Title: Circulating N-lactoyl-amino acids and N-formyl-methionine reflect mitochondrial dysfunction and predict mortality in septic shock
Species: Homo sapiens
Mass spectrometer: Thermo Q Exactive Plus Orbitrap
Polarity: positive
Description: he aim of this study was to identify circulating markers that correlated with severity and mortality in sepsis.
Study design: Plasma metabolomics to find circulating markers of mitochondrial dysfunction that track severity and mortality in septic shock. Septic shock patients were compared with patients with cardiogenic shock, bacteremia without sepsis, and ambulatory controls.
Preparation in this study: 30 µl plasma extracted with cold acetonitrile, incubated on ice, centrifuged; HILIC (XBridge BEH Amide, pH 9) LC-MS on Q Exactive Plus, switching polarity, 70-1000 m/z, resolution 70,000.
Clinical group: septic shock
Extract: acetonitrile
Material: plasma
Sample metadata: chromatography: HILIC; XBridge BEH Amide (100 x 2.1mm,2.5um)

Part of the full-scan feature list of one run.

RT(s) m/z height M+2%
343 255.033 5.7e5 -
343 792.964 4.5e5 -
343 800.952 4.2e5 -
343 156.042 2.8e5 -
345 694.987 1.1e6 -
345 257.143 9.5e5 -
345 575.977 8.8e5 -
345 710.961 6.1e5 -
345 546.955 5.4e5 -
345 882.954 3.3e5 -
345 465.041 2.7e5 -
345 722.942 2.5e5 -
345 533.909 1.9e5 -
346 84.081 1.4e6 -
346 530.018 1.2e6 -
346 696.031 1.2e6 -
346 366.012 1.2e6 -
346 244.006 1.2e6 -
346 391.980 1.1e6 -
346 555.986 9.8e5 -
346 186.984 9.4e5 -
346 473.984 9.2e5 -
346 165.100 9.0e5 -
346 87.977 8.9e5 -
346 534.975 8.8e5 -
346 202.006 8.2e5 -
346 307.971 7.9e5 -
346 778.034 7.7e5 -
346 547.477 7.4e5 -
346 814.500 6.8e5 -
346 78.046 6.6e5 -
346 241.998 6.6e5 -
346 269.145 6.3e5 -
346 949.987 6.1e5 -
346 776.990 6.1e5 -
346 582.994 5.9e5 -
346 657.979 5.8e5 -
346 389.973 5.7e5 -
346 637.989 5.6e5 -
346 628.958 5.4e5 -
346 104.979 5.3e5 -
346 896.503 4.9e5 -
346 134.019 4.8e5 -
346 288.079 4.7e5 -
346 78.106 4.7e5 -
346 370.082 4.6e5 -
346 704.980 4.4e5 -
346 739.982 4.3e5 -
346 553.980 4.3e5 -
346 452.086 4.3e5 -
346 761.518 4.1e5 -
346 206.076 3.8e5 -
346 335.095 3.6e5 -
346 640.939 3.2e5 -
346 776.026 3.1e5 -
346 76.039 3.0e5 -
346 856.003 2.9e5 -
346 629.481 2.7e5 -
346 956.969 2.6e5 -
346 858.030 2.2e5 -
346 96.329 1.9e5 -
347 691.496 1.4e6 -
347 896.003 1.3e6 -
347 732.498 1.3e6 -
347 75.444 1.1e6 -
347 576.499 9.2e5 -
347 336.986 9.1e5 -
347 228.022 8.9e5 -
347 773.499 8.8e5 -
347 612.021 8.6e5 -
347 843.522 8.2e5 -
347 658.502 8.1e5 -
347 105.004 7.7e5 -
347 763.021 7.5e5 -
347 802.519 7.3e5 -
347 720.517 7.3e5 -
347 855.501 7.0e5 -
347 128.948 6.7e5 -
347 662.976 6.7e5 -
347 104.986 6.6e5 -
347 698.981 6.5e5 -
347 269.048 6.5e5 -
347 84.556 6.0e5 -
347 535.497 5.5e5 -
347 860.037 5.5e5 -
347 514.967 4.9e5 -
347 588.479 4.7e5 -
347 444.985 4.5e5 -
347 927.026 4.5e5 -
347 187.024 4.0e5 -
347 556.008 3.8e5 -
347 268.966 3.7e5 -
347 804.945 3.1e5 -
347 383.038 3.1e5 -
347 600.018 2.8e5 -
347 108.249 2.7e5 -
347 535.477 2.4e5 -
347 410.038 2.3e5 -
347 135.003 2.1e5 -
347 75.556 1.9e5 -
